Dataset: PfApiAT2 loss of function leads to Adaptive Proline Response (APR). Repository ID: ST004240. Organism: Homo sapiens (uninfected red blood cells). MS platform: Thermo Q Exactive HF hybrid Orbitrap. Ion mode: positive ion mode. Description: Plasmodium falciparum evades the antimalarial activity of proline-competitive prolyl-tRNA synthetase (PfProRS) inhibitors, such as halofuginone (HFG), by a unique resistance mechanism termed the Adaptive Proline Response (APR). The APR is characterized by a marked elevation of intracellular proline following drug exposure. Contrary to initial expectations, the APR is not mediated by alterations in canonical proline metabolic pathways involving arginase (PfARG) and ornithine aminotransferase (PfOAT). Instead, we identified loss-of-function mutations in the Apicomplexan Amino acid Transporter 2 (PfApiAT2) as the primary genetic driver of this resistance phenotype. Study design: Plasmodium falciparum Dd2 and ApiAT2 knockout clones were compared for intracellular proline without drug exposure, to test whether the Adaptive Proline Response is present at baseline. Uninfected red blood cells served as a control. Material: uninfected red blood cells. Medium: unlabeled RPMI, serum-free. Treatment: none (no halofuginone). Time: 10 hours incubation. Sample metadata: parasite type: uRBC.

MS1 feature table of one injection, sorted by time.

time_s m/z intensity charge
821 755.245 2.8e5 -
821 757.648 8.7e5 1
821 718.473 4.0e5 -
821 722.522 3.9e5 -
821 729.144 2.9e5 -
821 689.818 2.6e5 -
821 795.102 2.5e5 -
822 719.046 6.1e5 -
822 798.365 5.5e5 1
822 794.314 4.3e5 -
822 796.684 3.8e5 -
822 717.950 3.5e5 -
822 657.913 3.0e5 -
822 797.528 1.0e6 1
822 794.943 4.9e5 1
822 718.427 3.8e5 -
822 718.567 3.5e5 -
822 798.684 2.8e5 -
822 657.825 2.7e5 -
822 721.048 1.4e6 -
822 722.476 7.7e5 1
822 798.419 6.6e5 -
822 756.648 4.4e5 -
822 759.399 4.2e5 -
822 795.208 4.0e5 -
822 687.865 3.9e5 -
822 719.381 3.7e5 -
822 765.453 3.4e5 -
822 658.435 3.3e5 -
822 728.812 2.8e5 -
822 795.368 2.8e5 -
822 794.519 2.6e5 -
823 759.347 4.8e5 -
823 795.421 4.8e5 -
823 755.597 3.7e5 -
823 720.234 3.4e5 -
823 752.845 3.3e5 -
823 789.361 3.2e5 -
823 720.858 3.2e5 -
823 720.760 3.1e5 -
823 799.891 2.6e5 -
823 754.445 6.5e5 -
823 796.522 5.8e5 -
823 798.155 5.3e5 1
823 631.084 4.9e5 -
823 759.248 4.6e5 -
823 759.298 4.3e5 -
823 799.315 4.0e5 -
823 753.599 3.8e5 -
823 685.954 3.8e5 -
823 689.454 2.9e5 -
823 758.598 5.7e5 -
823 688.226 5.6e5 -
823 755.997 4.8e5 -
823 757.800 4.6e5 -
823 765.300 4.2e5 -
823 794.627 4.1e5 -
823 794.103 4.0e5 -
823 685.180 3.8e5 -
823 795.314 3.2e5 -
823 754.795 2.5e5 -
823 796.262 8.1e5 -
823 799.420 6.2e5 -
823 729.002 3.6e5 -
823 729.048 3.5e5 -
823 755.346 3.5e5 -
823 753.396 2.9e5 -
824 688.682 2.6e6 -
824 794.840 8.6e5 -
824 720.714 7.1e5 -
824 719.855 6.2e5 -
824 720.285 5.7e5 3
824 722.665 5.5e5 -
824 755.696 4.8e5 -
824 794.736 4.4e5 -
824 723.192 4.1e5 -
824 720.094 3.7e5 -
824 754.297 9.0e5 -
824 794.680 6.1e5 -
824 758.699 5.5e5 -
824 718.520 4.8e5 -
824 798.105 4.1e5 -
824 799.208 3.9e5 -
824 719.807 3.1e5 -
824 719.618 3.1e5 -
824 797.684 3.1e5 -
824 721.619 1.1e6 -
824 794.047 6.9e5 -
824 754.346 6.9e5 -
824 758.399 6.0e5 -
824 795.000 5.8e5 -
824 687.639 5.6e5 -
824 799.103 4.4e5 -
824 752.143 4.1e5 -
824 686.409 3.6e5 -
824 793.104 3.3e5 -
824 658.654 1.7e6 -
824 658.740 1.4e6 -
824 721.001 1.0e6 -
824 796.419 9.7e5 -
824 720.428 8.6e5 -
824 688.908 7.5e5 -
824 755.047 5.8e5 -
824 795.683 5.7e5 -
824 758.051 4.2e5 2
824 793.893 3.8e5 -
824 720.340 3.7e5 -
824 723.333 3.4e5 -
824 88.566 3.1e5 -
824 796.580 3.0e5 -
824 93.474 2.9e5 -
824 80.131 2.4e5 -
825 796.788 1.8e6 -
825 796.366 1.1e6 -
825 755.250 9.1e5 1
825 759.450 7.7e5 -
825 756.302 7.2e5 -
825 794.577 5.9e5 -
825 754.899 5.5e5 -
825 757.748 5.4e5 1
825 795.523 5.0e5 -
825 88.555 3.2e5 -
825 88.572 3.1e5 -
825 84.127 2.7e5 -
825 794.209 8.4e5 -
825 793.837 6.7e5 -
825 755.146 6.5e5 -
825 754.249 4.5e5 -
825 752.748 4.1e5 2
825 686.954 4.0e5 -
825 793.047 3.7e5 -
825 706.947 3.2e5 -
825 658.567 1.5e6 -
825 756.347 8.6e5 -
825 796.209 6.6e5 -
825 687.770 5.3e5 -
825 756.489 4.6e5 -
825 754.693 4.3e5 -
825 658.435 2.9e5 -
825 721.046 2.5e6 -
825 658.870 8.8e5 -
825 798.313 7.6e5 -
825 754.496 6.8e5 -
825 798.472 6.7e5 -
825 795.996 6.5e5 -
825 718.616 5.3e5 -
825 84.149 3.0e5 -
825 752.494 2.9e5 -
826 721.095 2.8e6 -
826 688.408 2.8e6 -
826 756.999 1.3e6 -
826 754.648 8.8e5 -
826 688.274 8.0e5 -
826 794.626 6.4e5 -
826 631.376 6.0e5 -
826 754.599 5.8e5 -
826 759.548 4.0e5 -
826 631.168 7.9e5 -
826 793.944 6.3e5 -
826 793.205 6.3e5 -
826 754.948 5.2e5 -
826 722.236 4.4e5 -
826 758.447 4.0e5 -
826 718.472 1.2e6 -
826 794.733 7.8e5 -
826 717.712 5.8e5 -
826 686.548 5.7e5 -
826 794.154 5.5e5 -
826 755.548 4.1e5 -
826 719.998 3.7e5 -
826 793.622 2.8e5 -
827 797.473 1.6e6 -
827 797.578 8.8e5 -
827 720.476 8.6e5 -
827 794.420 8.1e5 -
827 753.644 8.0e5 -
827 754.847 7.0e5 1
827 719.093 6.7e5 -
827 795.577 5.1e5 -
827 757.850 3.8e5 -
827 797.998 2.6e5 -
827 790.947 2.6e5 -
827 757.599 2.4e6 -
827 757.048 1.9e6 -
827 658.523 1.3e6 -
827 756.499 1.2e6 -
827 796.157 1.2e6 -
827 794.262 9.0e5 -
827 720.521 7.8e5 -
827 719.284 7.3e5 -
827 793.160 5.9e5 -
827 755.750 5.7e5 -
827 686.451 5.4e5 -
827 799.156 5.4e5 -
827 754.797 4.0e5 -
827 84.138 2.8e5 -
827 723.048 2.6e5 -
827 796.472 7.5e5 -
827 753.648 6.2e5 -
827 631.084 5.8e5 -
827 719.853 4.8e5 -
827 755.596 4.7e5 2
827 718.234 4.1e5 -
827 718.758 3.0e5 -
827 84.132 2.7e5 -
827 688.819 7.8e5 -
827 798.421 5.9e5 -
827 795.317 4.1e5 -
827 796.682 3.5e5 -
827 722.665 2.9e5 -
828 720.619 1.0e6 -
828 796.312 1.0e6 -
828 631.210 1.0e6 -
828 687.727 8.5e5 -
828 656.696 6.0e5 -
828 717.809 4.6e5 -
828 799.366 4.2e5 -
828 720.714 4.1e5 -
828 740.188 3.8e5 -
828 782.598 3.2e5 -
828 631.251 1.1e6 -
828 796.103 1.1e6 -
828 658.957 6.6e5 -
828 719.332 5.9e5 -
828 755.650 5.8e5 2
828 758.648 4.9e5 -
828 758.499 4.7e5 -
828 722.430 3.8e5 -
828 658.783 1.8e6 -
828 631.293 7.1e5 -
828 759.449 4.5e5 -
828 795.734 3.9e5 -
828 752.245 3.5e5 2
828 688.726 2.0e6 -
828 658.566 1.6e6 -
828 757.751 8.6e5 2
828 755.248 7.7e5 -
828 796.579 7.7e5 -
828 798.313 6.6e5 -
828 686.588 5.3e5 -
828 714.808 2.5e5 -
829 688.591 2.7e6 -
829 798.210 8.6e5 -
829 794.365 6.7e5 -
829 796.049 6.4e5 -
829 720.762 5.9e5 1
829 719.428 4.8e5 3
829 792.314 4.3e5 -
829 685.952 4.0e5 -
829 687.956 3.9e5 -
829 754.247 6.8e5 -
829 754.144 6.5e5 2
829 686.498 6.1e5 -
829 756.749 5.5e5 -
829 753.448 4.7e5 -
829 718.335 4.6e5 -
829 716.948 3.8e5 -
829 798.735 3.2e5 -
829 722.145 2.9e5 -
829 756.449 1.2e6 -
829 794.470 8.4e5 -
829 718.617 5.7e5 -
829 754.597 5.0e5 -
829 798.103 4.8e5 -
829 792.570 3.7e5 -
829 758.797 3.4e5 -
829 657.869 3.4e5 -
829 93.487 2.4e5 -
830 631.126 7.8e5 -
830 658.871 7.8e5 -
830 687.585 4.4e5 -
830 795.365 4.3e5 -
830 799.157 4.1e5 -
830 798.578 4.1e5 -
830 799.207 4.0e5 -
830 723.092 3.5e5 -
830 688.636 2.4e6 -
830 688.864 8.7e5 -
830 796.734 7.3e5 -
830 798.263 6.8e5 -
830 793.996 6.4e5 -
830 753.799 5.5e5 -
830 687.906 5.5e5 -
830 793.573 4.0e5 -
830 793.206 3.5e5 -
830 791.679 3.5e5 -
830 686.543 3.2e5 -
830 792.783 3.0e5 -
830 658.610 1.3e6 -
830 757.699 1.0e6 -
830 719.139 1.0e6 -
830 794.892 9.3e5 -
830 631.168 8.8e5 -
830 794.103 7.9e5 -
830 719.236 4.8e5 -
830 795.523 4.2e5 -
830 721.904 4.0e5 -
830 795.052 4.0e5 -
830 88.560 3.1e5 -
830 84.143 2.9e5 -
830 721.572 1.8e6 -
830 757.650 1.8e6 -
830 797.525 1.3e6 -
830 658.827 1.2e6 -
830 687.863 1.1e6 -
830 794.787 1.0e6 1
830 720.571 8.6e5 -
830 795.416 7.2e5 -
830 753.596 5.7e5 -
830 756.438 4.7e5 -
830 719.615 4.5e5 -
830 688.048 4.2e5 -
830 717.948 4.0e5 -
830 722.093 3.8e5 -
830 752.598 2.9e5 -
831 756.598 1.3e6 -
831 720.379 9.1e5 -
831 720.476 6.8e5 -
831 794.629 6.2e5 -
831 658.915 5.6e5 -
831 719.188 5.5e5 -
831 754.846 4.5e5 -
831 689.590 4.4e5 -
831 720.329 3.9e5 -
831 719.378 3.9e5 -
831 685.635 3.6e5 -
831 751.346 2.9e5 -
831 718.994 2.9e5 -
831 689.452 2.9e5 -
831 752.944 2.7e5 -
831 721.524 2.5e6 -
831 721.476 2.5e6 -
831 797.420 2.4e6 -
831 794.683 1.4e6 -
831 688.773 1.3e6 -
831 755.095 1.2e6 -
831 796.158 1.2e6 -
831 756.547 1.1e6 -
831 721.619 1.0e6 -
831 794.945 1.0e6 1
831 718.519 1.0e6 -
831 756.647 8.4e5 -
831 755.196 8.2e5 -
831 755.048 7.9e5 -
831 797.580 7.8e5 -
831 794.521 7.4e5 -
831 796.473 6.5e5 -
831 758.347 6.1e5 -
831 793.628 5.0e5 -
831 792.416 4.9e5 -
831 796.097 4.8e5 -
831 757.798 4.4e5 -
831 717.854 3.7e5 -
831 756.849 2.8e5 -
831 93.481 2.7e5 -
831 658.697 1.6e6 -
831 658.523 1.3e6 -
831 688.318 1.3e6 -
831 754.396 8.9e5 2
831 756.298 7.6e5 -
831 754.997 7.6e5 -
831 793.940 6.7e5 -
831 754.447 6.5e5 -
831 792.259 5.0e5 -
831 755.138 2.6e5 -
831 753.537 2.5e5 -
831 720.954 8.7e5 -
831 756.947 8.5e5 -
831 721.764 8.4e5 -
831 794.315 7.0e5 -
831 793.418 6.1e5 -
831 755.298 6.0e5 -
831 754.297 5.7e5 -
831 796.525 4.7e5 -
831 793.048 4.2e5 -
831 752.797 4.0e5 -
831 722.191 3.6e5 -
831 716.425 2.8e5 -
832 687.773 7.1e5 -
832 722.379 5.8e5 -
832 753.843 4.5e5 -
832 797.997 3.0e5 -
832 793.368 5.5e5 -
832 756.700 5.2e5 -
832 719.806 4.9e5 -
832 794.630 7.6e5 -
832 719.856 3.5e5 -
832 793.785 3.0e5 -
832 740.185 2.9e5 -
832 720.236 5.7e5 -
832 755.896 4.1e5 -
832 759.499 3.0e5 -
833 719.238 5.6e5 -
833 758.697 5.0e5 -
833 719.664 4.7e5 -
833 754.546 4.3e5 -
833 720.762 4.0e5 -
833 758.749 3.9e5 -
833 687.643 3.3e5 -
833 720.807 3.2e5 -
